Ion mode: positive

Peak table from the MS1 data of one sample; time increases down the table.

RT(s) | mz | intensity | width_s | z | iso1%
252 | 337.052 | 3.6e1 | 7 | - | -
253 | 141.959 | 3.1e1 | 8 | - | -
253 | 177.054 | 2.8e1 | 3 | - | -
254 | 186.959 | 2.6e1 | 6 | - | -
254 | 112.957 | 1.4e1 | 7 | - | -
255 | 113.965 | 5.9e1 | 20 | - | -
255 | 337.061 | 2.5e1 | 3 | - | -
256 | 237.187 | 5.7e1 | 2 | - | -
256 | 593.159 | 3.5e1 | 4 | - | -
256 | 612.167 | 2.2e1 | 9 | - | -
256 | 111.982 | 1.5e1 | 14 | - | -
257 | 633.120 | 4.9e1 | 5 | - | -
257 | 1247.261 | 2.2e1 | 3 | - | -
257 | 614.127 | 1.7e1 | 4 | - | -
257 | 563.215 | 3.1e1 | 3 | - | -
257 | 533.160 | 2.3e1 | 5 | - | -
258 | 1060.508 | 3.5e1 | 2 | - | -
258 | 945.653 | 2.0e1 | 3 | - | -
258 | 594.164 | 3.2e1 | 5 | - | -
258 | 637.256 | 2.2e1 | 2 | - | -
258 | 648.585 | 1.3e1 | 4 | - | -
258 | 689.114 | 1.3e1 | 4 | - | -
258 | 627.169 | 1.2e1 | 3 | - | -
259 | 577.160 | 5.7e1 | 3 | - | -
260 | 581.142 | 1.7e1 | 4 | - | -
260 | 482.227 | 6.0e1 | 3 | - | -
260 | 141.964 | 2.8e1 | 3 | - | -
261 | 593.161 | 4.2e1 | 7 | - | -
261 | 593.152 | 3.0e1 | 5 | - | -
261 | 115.968 | 1.3e1 | 5 | - | -
262 | 741.202 | 5.7e1 | 3 | - | -
262 | 112.015 | 1.3e1 | 6 | - | -
262 | 112.960 | 1.2e1 | 4 | - | -
262 | 611.165 | 5.3e1 | 8 | - | -
263 | 433.119 | 2.3e1 | 4 | - | -
263 | 147.047 | 2.4e1 | 3 | - | -
264 | 755.184 | 5.2e1 | 2 | - | -
264 | 773.198 | 2.1e1 | 3 | - | -
264 | 771.205 | 5.5e1 | 3 | - | -
264 | 525.285 | 2.1e1 | 2 | - | -
